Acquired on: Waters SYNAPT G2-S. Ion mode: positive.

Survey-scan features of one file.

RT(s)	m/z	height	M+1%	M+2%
59	273.8943	2.7e2	-	-
59	78.9971	2.5e2	-	-
59	252.8719	2.5e2	-	-
59	179.8807	1.9e2	-	-
61	231.8988	7.3e2	-	-
61	104.0087	5.0e2	-	-
61	270.8870	4.6e2	-	-
61	207.9460	4.2e2	-	-
61	206.9481	2.8e2	-	-
61	184.8842	2.8e2	-	-
61	392.8126	1.7e2	-	-
64	241.8836	2.1e3	-	-
64	275.8881	1.3e3	-	-
64	259.8930	1.2e3	-	-
64	115.9640	1.1e3	-	-
64	213.9221	8.7e2	-	-
64	195.9118	8.7e2	-	-
64	133.9746	5.6e2	-	-
64	171.9926	5.4e2	-	-
64	117.9346	3.9e2	-	-
64	192.9401	2.9e2	-	-
64	178.9907	2.5e2	-	-
66	112.9559	1.7e3	-	-
66	89.9398	1.6e3	-	-
66	190.9335	1.6e3	-	-
66	236.9383	1.4e3	-	-
66	209.9502	8.9e2	-	-
66	253.8803	5.8e2	-	-
66	256.8904	5.2e2	-	-
66	71.9294	4.7e2	-	-
66	313.8481	4.3e2	-	-
66	260.8905	4.3e2	-	-
66	142.9596	4.0e2	-	-
66	267.8989	3.7e2	-	-
66	223.9192	3.5e2	-	-
66	246.9346	3.2e2	-	-
66	197.8904	3.2e2	-	-
66	218.9283	2.9e2	-	-
66	391.2839	2.5e2	-	-
66	252.9449	2.4e2	-	-
66	140.9622	2.4e2	-	-
66	163.9392	2.2e2	-	-
66	271.8935	1.9e2	-	-
66	254.8668	1.9e2	-	-
68	226.9539	1.5e3	-	-
68	107.9505	1.0e3	-	-
68	128.9710	5.7e2	-	-
68	336.8640	3.7e2	-	-
68	205.9283	3.6e2	-	-
68	274.9027	3.5e2	-	-
68	295.8957	2.9e2	-	-
68	177.9563	2.9e2	-	-
68	136.9226	2.8e2	-	-
68	347.8157	2.2e2	-	-
68	225.8851	2.1e2	-	-
68	158.9722	2.0e2	-	-
68	302.0410	1.8e2	-	-
70	158.9611	1.5e3	-	-
70	217.8602	8.6e2	-	-
70	237.9077	5.1e2	-	-
70	280.8673	4.7e2	-	-
70	297.8771	2.5e2	-	-
70	178.1314	2.5e2	-	-
72	213.8883	1.1e3	-	-
72	187.9235	6.1e2	-	-
72	293.8480	4.2e2	-	-
72	265.9026	4.1e2	-	-
72	270.8889	3.5e2	-	-
72	274.8564	3.0e2	-	-
72	123.9650	2.8e2	-	-
72	139.0502	2.7e2	-	-
72	211.9285	2.4e2	-	-
72	223.9083	2.3e2	-	-
72	103.9562	2.2e2	-	-
72	208.8830	2.1e2	-	-
72	105.9550	1.7e2	-	-
74	258.8856	2.5e3	-	-
74	208.9433	2.4e3	-	-
74	125.9614	1.7e3	-	-
74	276.8954	1.5e3	-	-
74	264.8720	7.1e2	-	-
74	176.9718	6.4e2	-	-
74	203.9379	4.7e2	-	-
74	162.0998	3.6e2	-	-
74	244.8853	3.2e2	-	-
74	172.8619	3.2e2	-	-
74	145.9292	3.0e2	-	-
74	295.8391	2.5e2	-	-
74	190.9618	2.4e2	-	-
74	334.8592	1.7e2	-	-
76	149.9793	1.0e3	-	-
76	157.0455	5.3e2	-	-
76	248.9005	5.1e2	-	-
76	235.8701	4.8e2	-	-
76	160.9717	4.2e2	-	-
76	191.9338	4.0e2	-	-
76	235.1684	2.6e2	-	-
76	229.9320	2.5e2	-	-
76	259.8685	2.0e2	-	-
76	141.9361	1.5e2	-	-
